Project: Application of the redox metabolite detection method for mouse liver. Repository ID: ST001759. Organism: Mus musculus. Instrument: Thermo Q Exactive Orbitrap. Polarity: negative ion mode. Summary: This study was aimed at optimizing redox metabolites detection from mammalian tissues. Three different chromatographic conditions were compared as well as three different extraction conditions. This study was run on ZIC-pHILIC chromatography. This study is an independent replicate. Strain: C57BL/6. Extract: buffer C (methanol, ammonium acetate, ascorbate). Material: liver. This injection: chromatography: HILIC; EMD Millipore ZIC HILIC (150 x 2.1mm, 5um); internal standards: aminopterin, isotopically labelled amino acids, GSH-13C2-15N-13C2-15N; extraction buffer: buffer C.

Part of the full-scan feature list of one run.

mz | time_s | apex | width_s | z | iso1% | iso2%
384.033 | 668 | 2.3e5 | 12 | - | - | -
362.051 | 669 | 4.5e6 | 14 | 1 | 10 | 2
180.522 | 669 | 3.9e5 | 13 | 2 | 12 | -
558.066 | 671 | 4.6e5 | 31 | 1 | 16 | 5
309.507 | 672 | 3.2e5 | 14 | - | - | -
89.025 | 674 | 7.2e5 | 22 | - | - | -
742.072 | 674 | 4.5e5 | 15 | 1 | 24 | -
259.022 | 676 | 4.8e6 | 13 | 1 | 7 | 2
135.971 | 676 | 5.6e5 | 9 | - | - | -
184.986 | 676 | 3.1e5 | 22 | - | - | -
425.081 | 678 | 4.7e5 | 12 | 1 | 14 | 9
135.971 | 684 | 5.4e5 | 13 | - | - | -
129.019 | 684 | 3.4e5 | 103 | - | - | -
535.085 | 687 | 3.8e5 | 12 | 2 | 38 | -
91.022 | 689 | 7.8e5 | 7 | - | - | -
146.046 | 691 | 3.4e5 | 15 | - | - | -
172.958 | 695 | 3.0e5 | 22 | - | - | -
175.025 | 700 | 7.9e6 | 22 | 1 | 6 | 1
91.022 | 700 | 7.8e5 | 7 | - | - | -
254.982 | 700 | 6.8e5 | 16 | 1 | 6 | 5
115.004 | 700 | 2.6e5 | 13 | - | - | -
94.981 | 702 | 2.1e6 | 15 | - | - | -
89.025 | 702 | 6.3e5 | 7 | - | - | -
88.988 | 702 | 3.5e5 | 13 | - | - | -
143.108 | 704 | 6.5e5 | 94 | - | - | -
633.130 | 706 | 8.4e5 | 18 | 1 | 25 | 10
135.030 | 706 | 4.9e5 | 20 | - | - | -
351.057 | 708 | 2.0e6 | 13 | 1 | 15 | 3
611.148 | 709 | 1.2e7 | 13 | 1 | 25 | 9
305.069 | 709 | 6.0e6 | 13 | 2 | 24 | -
96.960 | 709 | 1.1e6 | 9 | - | - | -
306.067 | 709 | 4.1e5 | 13 | 2 | 28 | -
709.116 | 711 | 7.2e5 | 13 | 1 | 26 | 16
96.960 | 713 | 1.4e6 | 13 | - | - | -
731.099 | 713 | 2.9e5 | 15 | 1 | 29 | -
118.942 | 717 | 2.7e5 | 20 | - | - | -
191.020 | 719 | 2.7e6 | 13 | 1 | 6 | 1
96.970 | 719 | 4.3e5 | 11 | - | - | -
111.009 | 719 | 2.8e5 | 33 | 1 | 6 | -
197.987 | 730 | 3.8e5 | 24 | 1 | 9 | -
175.025 | 739 | 7.1e6 | 24 | 1 | 6 | 1
115.004 | 739 | 2.2e5 | 28 | - | - | -
91.022 | 750 | 7.9e5 | 7 | - | - | -
94.981 | 752 | 2.0e6 | 11 | - | - | -
94.981 | 761 | 2.0e6 | 135 | - | - | -
90.971 | 765 | 2.5e5 | 92 | - | - | -
91.022 | 768 | 7.8e5 | 15 | - | - | -
121.030 | 770 | 3.0e5 | 61 | - | - | -
91.022 | 774 | 7.5e5 | 9 | - | - | -
131.083 | 774 | 5.6e5 | 24 | - | - | -
135.971 | 779 | 4.8e5 | 20 | - | - | -
121.030 | 790 | 2.9e5 | 9 | - | - | -
115.076 | 798 | 3.0e5 | 28 | - | - | -
135.971 | 807 | 5.1e5 | 20 | - | - | -
156.943 | 814 | 2.5e5 | 108 | - | - | -
135.971 | 816 | 4.5e5 | 11 | - | - | -
115.076 | 818 | 3.0e5 | 11 | - | - | -
89.024 | 827 | 5.7e5 | 13 | - | - | -
115.076 | 827 | 3.1e5 | 18 | - | - | -
135.971 | 836 | 4.6e5 | 18 | - | - | -
135.971 | 841 | 5.3e5 | 11 | - | - | -
172.958 | 841 | 5.0e5 | 146 | - | - | -
89.024 | 843 | 5.7e5 | 18 | - | - | -
121.030 | 843 | 2.8e5 | 11 | - | - | -
90.971 | 843 | 2.4e5 | 16 | - | - | -
145.098 | 844 | 9.3e5 | 26 | - | - | -
115.076 | 847 | 3.2e5 | 12 | - | - | -
175.025 | 849 | 8.6e6 | 6 | 1 | 7 | 1
115.004 | 849 | 2.8e5 | 8 | - | - | -
195.051 | 849 | 2.2e5 | 6 | - | - | -
89.024 | 852 | 5.3e5 | 6 | - | - | -
135.971 | 853 | 5.4e5 | 26 | - | - | -
91.022 | 860 | 8.1e5 | 101 | - | - | -
115.076 | 866 | 3.4e5 | 21 | - | - | -
175.025 | 870 | 1.4e7 | 8 | 1 | 7 | -
195.051 | 870 | 4.1e5 | 6 | - | - | -
115.004 | 870 | 3.9e5 | 8 | - | - | -
286.060 | 870 | 3.0e5 | 3 | 1 | 9 | -
351.058 | 870 | 2.8e5 | 4 | - | - | -
124.007 | 870 | 2.7e5 | 6 | - | - | -
89.024 | 873 | 5.6e5 | 11 | - | - | -
121.030 | 873 | 3.3e5 | 20 | - | - | -
89.024 | 881 | 5.1e5 | 5 | - | - | -
175.025 | 882 | 1.3e7 | 6 | 1 | 7 | 1
135.971 | 882 | 5.6e5 | 9 | - | - | -
195.051 | 882 | 4.1e5 | 6 | - | - | -
286.060 | 882 | 3.2e5 | 3 | - | - | -
351.057 | 882 | 3.0e5 | 3 | 1 | 11 | -
135.030 | 882 | 2.7e5 | 68 | - | - | -
124.007 | 882 | 2.4e5 | 6 | - | - | -
115.077 | 885 | 3.3e5 | 15 | - | - | -
121.030 | 885 | 2.8e5 | 12 | - | - | -
156.943 | 885 | 2.6e5 | 26 | - | - | -
135.971 | 890 | 4.1e5 | 8 | - | - | -
89.024 | 891 | 5.4e5 | 11 | - | - | -
90.971 | 891 | 2.6e5 | 29 | - | - | -
175.025 | 894 | 1.0e7 | 8 | 1 | 6 | 1
135.971 | 894 | 4.0e5 | 11 | - | - | -
195.051 | 894 | 3.3e5 | 6 | - | - | -
351.058 | 894 | 2.4e5 | 3 | - | - | -
